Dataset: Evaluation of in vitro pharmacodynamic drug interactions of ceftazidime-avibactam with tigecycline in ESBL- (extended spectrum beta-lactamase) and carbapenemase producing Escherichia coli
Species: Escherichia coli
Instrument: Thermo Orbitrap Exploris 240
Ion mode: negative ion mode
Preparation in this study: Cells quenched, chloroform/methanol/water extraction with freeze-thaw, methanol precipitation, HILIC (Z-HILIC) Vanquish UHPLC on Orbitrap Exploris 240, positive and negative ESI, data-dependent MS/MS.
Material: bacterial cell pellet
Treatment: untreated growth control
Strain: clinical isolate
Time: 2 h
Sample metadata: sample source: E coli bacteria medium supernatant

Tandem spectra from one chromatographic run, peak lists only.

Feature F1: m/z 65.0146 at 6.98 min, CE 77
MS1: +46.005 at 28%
m/z | 55.452 | 65.015
Relative intensity | 5 | 100

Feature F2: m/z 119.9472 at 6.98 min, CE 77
m/z | 61.988 | 70.968 | 88.050
Relative intensity | 100 | 5 | 6

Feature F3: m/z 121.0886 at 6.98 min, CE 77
m/z | 121.030 | 121.059 | 121.066 | 121.089 | 121.126
Relative intensity | 1 | 1 | 1 | 100 | 1

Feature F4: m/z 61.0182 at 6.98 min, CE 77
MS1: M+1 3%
m/z | 61.018
Relative intensity | 100

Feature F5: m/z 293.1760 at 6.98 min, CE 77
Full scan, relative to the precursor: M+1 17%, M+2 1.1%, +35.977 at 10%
m/z | 192.116 | 220.147 | 221.155 | 236.105
Relative intensity | 8 | 62 | 100 | 60

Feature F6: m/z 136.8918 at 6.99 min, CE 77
m/z | 59.014 | 68.099 | 93.046 | 99.926 | 136.892
Relative intensity | 5 | 3 | 4 | 16 | 100

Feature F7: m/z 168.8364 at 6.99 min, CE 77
m/z | 79.090 | 85.464 | 168.836
Relative intensity | 2 | 2 | 100

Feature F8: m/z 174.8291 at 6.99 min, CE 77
m/z | 63.295 | 69.288 | 92.510 | 138.676 | 174.829
Relative intensity | 4 | 5 | 4 | 5 | 100

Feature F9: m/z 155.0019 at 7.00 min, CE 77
m/z | 57.772 | 65.666 | 75.256
Relative intensity | 78 | 91 | 100

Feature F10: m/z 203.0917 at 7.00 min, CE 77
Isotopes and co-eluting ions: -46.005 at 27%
m/z | 59.014 | 65.602 | 66.098 | 69.114 | 71.556 | 81.673 | 121.089 | 147.413
Relative intensity | 68 | 11 | 10 | 10 | 10 | 10 | 100 | 11

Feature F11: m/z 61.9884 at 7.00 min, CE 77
m/z | 45.994 | 61.988
Relative intensity | 6 | 100

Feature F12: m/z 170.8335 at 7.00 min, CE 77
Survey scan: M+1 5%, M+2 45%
m/z | 47.171 | 64.224 | 86.216 | 127.077 | 131.185 | 170.834
Relative intensity | 1 | 2 | 2 | 23 | 2 | 100

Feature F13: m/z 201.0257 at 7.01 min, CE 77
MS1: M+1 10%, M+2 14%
m/z | 47.723 | 59.014 | 61.989 | 201.026
Relative intensity | 3 | 100 | 4 | 6

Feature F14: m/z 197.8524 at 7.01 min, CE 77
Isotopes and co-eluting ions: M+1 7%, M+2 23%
m/z | 45.993 | 61.988 | 105.882 | 110.546 | 147.252
Relative intensity | 4 | 100 | 4 | 4 | 4

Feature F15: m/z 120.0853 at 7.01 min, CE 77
m/z | 61.988 | 62.026 | 66.914 | 120.085
Relative intensity | 100 | 6 | 5 | 89

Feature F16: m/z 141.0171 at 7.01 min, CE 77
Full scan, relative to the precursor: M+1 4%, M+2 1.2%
m/z | 59.014
Relative intensity | 100

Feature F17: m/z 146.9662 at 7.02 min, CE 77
m/z | 45.994 | 61.988
Relative intensity | 4 | 100

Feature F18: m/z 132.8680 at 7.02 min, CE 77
m/z | 63.142 | 69.130 | 97.017 | 132.868
Relative intensity | 1 | 1 | 1 | 100

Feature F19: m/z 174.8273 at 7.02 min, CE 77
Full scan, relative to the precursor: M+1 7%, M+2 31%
m/z | 51.141 | 93.987 | 95.598 | 132.219 | 136.867 | 140.503 | 174.829
Relative intensity | 4 | 4 | 5 | 4 | 4 | 5 | 100

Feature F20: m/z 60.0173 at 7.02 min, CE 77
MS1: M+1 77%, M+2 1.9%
m/z | 60.017
Relative intensity | 100

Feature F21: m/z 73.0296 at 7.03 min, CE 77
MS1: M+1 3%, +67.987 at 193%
m/z | 69.828 | 73.030
Relative intensity | 3 | 100

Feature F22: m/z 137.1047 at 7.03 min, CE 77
m/z | 93.045 | 99.926 | 137.105
Relative intensity | 3 | 12 | 100

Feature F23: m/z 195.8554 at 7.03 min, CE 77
m/z | 45.993 | 53.424 | 56.560 | 61.988 | 67.642 | 124.490 | 177.894
Relative intensity | 6 | 5 | 5 | 100 | 5 | 5 | 7

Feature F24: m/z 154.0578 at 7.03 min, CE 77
m/z | 43.983 | 44.020 | 47.064 | 48.000 | 67.070 | 73.991
Relative intensity | 6 | 5 | 6 | 100 | 6 | 6

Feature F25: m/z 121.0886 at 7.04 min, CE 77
m/z | 121.030 | 121.059 | 121.065 | 121.089 | 121.111 | 121.125
Relative intensity | 1 | 1 | 1 | 100 | 1 | 1

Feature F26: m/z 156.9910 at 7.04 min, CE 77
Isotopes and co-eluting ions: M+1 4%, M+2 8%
m/z | 59.014 | 112.923 | 127.886
Relative intensity | 100 | 9 | 6

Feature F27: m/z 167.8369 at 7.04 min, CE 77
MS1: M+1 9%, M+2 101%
m/z | 43.072 | 124.845 | 132.868 | 167.836
Relative intensity | 19 | 25 | 100 | 31

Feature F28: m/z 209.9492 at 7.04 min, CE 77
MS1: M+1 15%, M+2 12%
m/z | 61.988 | 71.790
Relative intensity | 100 | 11

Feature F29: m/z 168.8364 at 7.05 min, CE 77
m/z | 40.363 | 45.607 | 64.487 | 94.656 | 140.811 | 168.837
Relative intensity | 1 | 1 | 1 | 1 | 2 | 100

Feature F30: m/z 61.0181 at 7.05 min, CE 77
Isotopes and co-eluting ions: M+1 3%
m/z | 61.018
Relative intensity | 100

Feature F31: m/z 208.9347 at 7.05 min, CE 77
m/z | 105.064 | 107.036 | 131.172 | 135.890
Relative intensity | 100 | 93 | 72 | 86

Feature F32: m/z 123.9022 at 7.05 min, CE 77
m/z | 45.104 | 62.140 | 95.545 | 105.120 | 123.902
Relative intensity | 5 | 4 | 4 | 4 | 100

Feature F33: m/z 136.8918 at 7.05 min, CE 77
m/z | 54.969 | 76.970 | 94.981 | 99.926 | 136.892
Relative intensity | 5 | 6 | 9 | 13 | 100

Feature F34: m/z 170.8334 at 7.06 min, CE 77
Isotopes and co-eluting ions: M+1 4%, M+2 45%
m/z | 113.077 | 127.076 | 170.834
Relative intensity | 1 | 2 | 100

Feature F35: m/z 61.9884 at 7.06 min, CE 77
m/z | 45.994 | 61.988
Relative intensity | 7 | 100

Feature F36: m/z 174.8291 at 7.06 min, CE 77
m/z | 40.196 | 43.846 | 51.673 | 65.177 | 174.829
Relative intensity | 2 | 3 | 3 | 2 | 100

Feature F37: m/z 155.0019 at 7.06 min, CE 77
m/z | 40.515 | 57.926 | 61.682 | 123.685
Relative intensity | 100 | 94 | 88 | 85

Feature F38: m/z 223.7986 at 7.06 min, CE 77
m/z | 91.847 | 123.902 | 125.900 | 126.774 | 156.538 | 201.441 | 223.799
Relative intensity | 12 | 100 | 99 | 15 | 12 | 12 | 28

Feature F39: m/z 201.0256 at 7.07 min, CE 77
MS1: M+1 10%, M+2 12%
m/z | 59.014 | 119.073 | 157.036 | 201.025
Relative intensity | 100 | 2 | 5 | 4

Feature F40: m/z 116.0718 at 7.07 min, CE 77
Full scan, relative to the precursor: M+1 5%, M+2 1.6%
m/z | 40.505 | 116.072
Relative intensity | 2 | 100

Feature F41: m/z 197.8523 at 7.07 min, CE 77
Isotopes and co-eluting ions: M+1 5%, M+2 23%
m/z | 45.994 | 61.988 | 85.117 | 197.854
Relative intensity | 3 | 100 | 2 | 2

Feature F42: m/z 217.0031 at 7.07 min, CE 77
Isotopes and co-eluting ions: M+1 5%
m/z | 59.014 | 80.917 | 174.993 | 190.867 | 217.003
Relative intensity | 100 | 6 | 27 | 4 | 9

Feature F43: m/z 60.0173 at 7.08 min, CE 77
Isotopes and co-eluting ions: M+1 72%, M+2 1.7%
m/z | 59.014 | 60.017
Relative intensity | 1 | 100

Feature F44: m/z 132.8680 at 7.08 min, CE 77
m/z | 55.754 | 87.041 | 132.868
Relative intensity | 1 | 1 | 100

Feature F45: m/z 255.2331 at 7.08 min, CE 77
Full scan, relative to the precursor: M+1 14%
m/z | 119.073 | 255.233
Relative intensity | 4 | 100

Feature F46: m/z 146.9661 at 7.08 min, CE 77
m/z | 44.771 | 45.994 | 49.167 | 61.988 | 73.584
Relative intensity | 2 | 6 | 2 | 100 | 2

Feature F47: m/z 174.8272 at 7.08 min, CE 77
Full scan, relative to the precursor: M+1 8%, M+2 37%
m/z | 70.044 | 80.019 | 92.506 | 95.757 | 104.687 | 150.564 | 174.829
Relative intensity | 3 | 2 | 2 | 2 | 2 | 2 | 100

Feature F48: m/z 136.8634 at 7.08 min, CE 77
m/z | 94.981 | 136.863
Relative intensity | 3 | 100

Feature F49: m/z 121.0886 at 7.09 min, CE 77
m/z | 121.030 | 121.089 | 121.125
Relative intensity | 2 | 100 | 1

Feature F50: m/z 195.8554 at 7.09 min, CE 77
m/z | 61.988 | 114.057 | 195.855
Relative intensity | 100 | 4 | 3

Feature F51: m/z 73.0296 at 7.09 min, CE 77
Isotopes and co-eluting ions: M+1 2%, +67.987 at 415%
m/z | 48.407 | 73.030
Relative intensity | 4 | 100

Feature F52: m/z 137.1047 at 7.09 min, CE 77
m/z | 76.970 | 80.084 | 137.105
Relative intensity | 4 | 3 | 100

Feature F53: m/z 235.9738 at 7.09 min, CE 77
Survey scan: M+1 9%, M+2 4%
m/z | 57.343 | 59.014 | 61.290 | 73.817 | 141.693
Relative intensity | 6 | 100 | 6 | 7 | 8

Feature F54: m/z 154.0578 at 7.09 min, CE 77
m/z | 48.000 | 58.574 | 60.726 | 62.636 | 79.970 | 121.203
Relative intensity | 100 | 6 | 7 | 6 | 6 | 5

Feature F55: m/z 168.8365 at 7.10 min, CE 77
m/z | 67.029 | 97.866 | 102.015 | 168.837
Relative intensity | 1 | 1 | 1 | 100

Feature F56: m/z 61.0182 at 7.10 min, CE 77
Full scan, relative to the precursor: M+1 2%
m/z | 61.018
Relative intensity | 100

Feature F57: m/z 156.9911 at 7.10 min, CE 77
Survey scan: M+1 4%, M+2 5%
m/z | 59.014 | 112.922
Relative intensity | 100 | 4

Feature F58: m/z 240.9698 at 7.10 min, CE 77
m/z | 59.014 | 153.819 | 156.869
Relative intensity | 100 | 6 | 7

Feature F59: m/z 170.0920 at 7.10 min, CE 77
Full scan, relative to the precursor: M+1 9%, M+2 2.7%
m/z | 72.009 | 94.960 | 134.866 | 153.065 | 170.092
Relative intensity | 35 | 18 | 22 | 100 | 53

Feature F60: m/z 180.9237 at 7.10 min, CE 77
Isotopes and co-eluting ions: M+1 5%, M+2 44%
m/z | 83.025 | 85.092 | 103.979 | 126.131
Relative intensity | 100 | 17 | 24 | 16

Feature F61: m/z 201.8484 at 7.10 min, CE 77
m/z | 59.014 | 60.017 | 61.988 | 63.071 | 158.037 | 201.850
Relative intensity | 100 | 15 | 74 | 5 | 8 | 5

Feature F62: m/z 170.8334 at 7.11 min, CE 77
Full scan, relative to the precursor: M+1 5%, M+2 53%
m/z | 57.908 | 127.076 | 170.834
Relative intensity | 1 | 1 | 100

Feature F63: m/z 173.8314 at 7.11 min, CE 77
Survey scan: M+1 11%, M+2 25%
m/z | 62.516 | 173.832
Relative intensity | 19 | 100
